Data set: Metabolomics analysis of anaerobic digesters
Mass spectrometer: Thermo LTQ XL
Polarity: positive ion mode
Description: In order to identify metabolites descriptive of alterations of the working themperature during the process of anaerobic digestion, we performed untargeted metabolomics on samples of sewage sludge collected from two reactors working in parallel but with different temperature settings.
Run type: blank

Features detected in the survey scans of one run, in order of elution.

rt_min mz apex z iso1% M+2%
1.20 88.075 3.5e5 - - -
1.20 286.106 1.4e4 - - -
1.20 364.092 5.8e3 - - -
1.20 172.133 5.6e3 - - -
1.24 168.932 1.7e4 - - -
1.25 80.993 1.0e4 - - -
1.25 269.100 6.6e3 - - -
1.25 364.342 5.1e3 - - -
1.27 151.096 8.5e4 - - -
1.27 113.045 7.0e3 - - -
1.27 60.045 6.3e3 - - -
1.27 88.076 5.9e3 - - -
1.30 136.061 9.6e3 - - -
1.30 165.112 9.0e3 - - -
1.30 59.061 6.9e3 - - -
1.33 333.299 5.4e3 - - -
1.35 168.122 3.4e4 - - -
1.35 114.091 1.3e4 - - -
1.35 286.122 9.6e3 - - -
1.35 435.250 8.4e3 - - -
1.36 120.966 1.0e4 - - -
1.38 104.992 2.0e4 - - -
1.38 105.042 1.1e4 - - -
1.38 368.028 9.0e3 - - -
1.39 164.110 2.3e5 - - -
1.39 114.893 6.3e3 - - -
1.39 95.024 6.1e3 - - -
1.42 289.113 6.0e3 - - -
1.46 83.060 3.3e4 - - -
1.46 165.113 9.0e3 - - -
1.46 228.195 7.9e3 - - -
1.46 408.368 7.2e3 - - -
1.47 60.044 3.3e5 - - -
1.47 239.106 7.0e3 - - -
1.50 212.149 2.1e4 - - -
1.50 325.071 1.2e4 - - -
1.50 354.284 6.3e3 - - -
1.52 164.110 1.8e5 1 3 -
1.52 195.122 1.2e5 1 6 -
1.52 168.068 6.6e3 - - -
1.53 88.075 3.4e5 - - -
1.55 61.047 6.4e3 - - -
1.58 326.067 1.1e4 - - -
1.58 89.079 7.8e3 - - -
1.58 377.326 5.9e3 - - -
1.60 112.050 6.2e3 - - -
1.65 164.110 1.8e5 - - -
1.65 112.895 1.9e4 - - -
1.66 123.940 5.6e3 - - -
1.69 64.015 3.3e5 - - -
1.69 81.044 8.9e3 - - -
1.71 60.044 2.8e5 - - -
1.73 452.394 6.0e3 - - -
1.74 118.086 1.1e4 - - -
1.74 165.113 8.0e3 - - -
1.74 172.132 5.8e3 - - -
1.74 122.096 5.2e3 - - -
1.74 113.045 5.0e3 - - -
1.74 100.112 5.0e3 - - -
1.76 60.044 3.1e5 - - -
1.76 268.097 1.2e4 - - -
1.76 95.024 5.5e3 - - -
1.77 326.068 1.0e4 - - -
1.79 300.201 4.9e3 - - -
1.80 60.044 2.9e5 - - -
1.80 104.992 8.7e3 - - -
1.82 325.073 1.4e4 - - -
1.82 286.108 1.2e4 - - -
1.82 286.100 5.1e3 - - -
1.83 79.029 6.0e3 - - -
1.83 181.028 5.2e3 - - -
1.87 165.113 7.7e3 - - -
1.88 60.044 3.1e5 - - -
1.88 83.060 1.5e4 - - -
1.88 289.114 6.4e3 - - -
1.88 210.993 5.6e3 - - -
1.88 380.336 5.2e3 - - -
1.90 325.072 1.4e4 - - -
1.90 286.100 5.1e3 - - -
1.90 713.067 5.0e3 - - -
1.91 59.060 3.4e5 - - -
1.91 164.110 2.0e5 - - -
1.91 350.326 9.9e3 - - -
1.91 459.352 6.0e3 - - -
1.93 152.959 2.5e4 - - -
1.93 104.992 1.7e4 - - -
1.93 120.966 1.5e4 - - -
1.93 80.947 7.6e3 - - -
1.93 79.029 5.8e3 - - -
1.94 88.075 3.1e5 - - -
1.96 286.108 2.1e4 - - -
1.96 286.106 1.2e4 - - -
1.99 166.974 1.3e4 - - -
1.99 512.414 7.0e3 - - -
1.99 114.893 4.9e3 - - -
2.01 88.075 3.1e5 1 3 -
2.01 120.966 6.4e3 - - -
2.01 571.219 5.3e3 - - -
2.02 59.060 3.5e5 - - -
2.02 105.042 1.5e4 - - -
